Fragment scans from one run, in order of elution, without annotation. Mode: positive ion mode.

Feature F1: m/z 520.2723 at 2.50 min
520.2746 24
515.2386 100
479.1999 15
477.2285 12
459.2198 6
339.2232 6
321.2133 6
269.0041 16
250.9939 9

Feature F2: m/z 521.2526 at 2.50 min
521.2496 23
515.3704 5
515.2401 100
497.2067 12
480.2015 9
479.2013 34
477.2280 53
460.2283 5
385.2914 5
339.2205 6
327.2254 13
269.0059 10
239.0003 48
217.0176 14

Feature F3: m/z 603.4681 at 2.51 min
603.4643 100
542.2186 19
521.2626 65
520.2737 59
515.2369 65
480.2081 12
479.1999 40
478.2343 22
477.2323 39
339.2223 67
327.2271 19
321.2119 94
238.9993 63
217.0184 19

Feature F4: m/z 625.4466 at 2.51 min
625.4443 100
603.4641 23
603.3237 16
567.3712 6
542.2258 4
521.2673 5
515.2406 9
480.2011 4
477.2279 4
437.3044 5
339.2182 18
321.2126 17
238.9984 4
59.0638 4

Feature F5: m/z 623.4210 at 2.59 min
623.4199 100
621.4493 1
565.3660 9
563.3192 1
563.2620 5
547.3565 9
489.2245 4
482.3558 1
435.3047 21
371.0533 2
358.2776 1
269.0058 1
184.0733 3
59.0631 6

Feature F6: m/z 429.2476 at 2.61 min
429.2539 80
371.0544 44
369.2285 14
331.3482 7
331.2855 11
331.2167 23
313.2737 100
313.2046 54
296.3070 9
295.1918 35
273.0164 16
257.2451 9
239.2384 33
195.0349 35

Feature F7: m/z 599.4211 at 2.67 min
599.4182 100
541.3696 12
523.3573 12
508.3736 62
467.1983 3
452.3953 29
435.3693 48
413.3932 6
413.2988 5
411.3022 28
367.3203 19
336.3328 4
239.1496 4
59.0628 19

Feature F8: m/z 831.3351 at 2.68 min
831.3350 17
659.2850 100
599.4201 11
195.0352 26

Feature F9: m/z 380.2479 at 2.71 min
380.2489 100
363.3145 6
338.9637 13
338.2379 29
337.2889 9
337.2578 4
320.2232 15
297.9693 4
279.0993 8
256.9554 6
232.9675 4
150.0311 3
149.0218 11
143.1574 6

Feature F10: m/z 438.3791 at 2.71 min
438.3825 33
421.3608 17
403.2938 5
380.2796 29
380.2461 100
380.2114 6
363.3226 16
338.9676 26
338.2387 52
279.2348 5
239.1485 51
177.1069 6
149.0260 14
59.0633 11

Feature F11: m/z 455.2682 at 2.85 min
455.2688 100
407.3158 27
407.2483 4
395.2478 36
389.3056 4
381.2682 5
347.2260 5
339.2219 77
321.2104 95
315.2706 6
261.1183 4

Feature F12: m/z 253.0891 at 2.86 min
253.0889 8
195.0362 100
116.9687 36
59.0639 41

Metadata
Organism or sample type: Rattus norvegicus
Study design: Rats received bilateral rotator cuff tears of the supraspinatus muscle. Muscle lipidomes were profiled at 0, 10, 30 and 60 days after surgery to follow changes over time.
Preparation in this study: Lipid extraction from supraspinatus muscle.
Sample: time: 30 days after surgery; setting: left shoulder; health: rotator cuff tear; material: supraspinatus muscle
Project: Metabolomics Workbench ST000666 - GNPS - Rat Rotator Cuff Lipidomics
Repository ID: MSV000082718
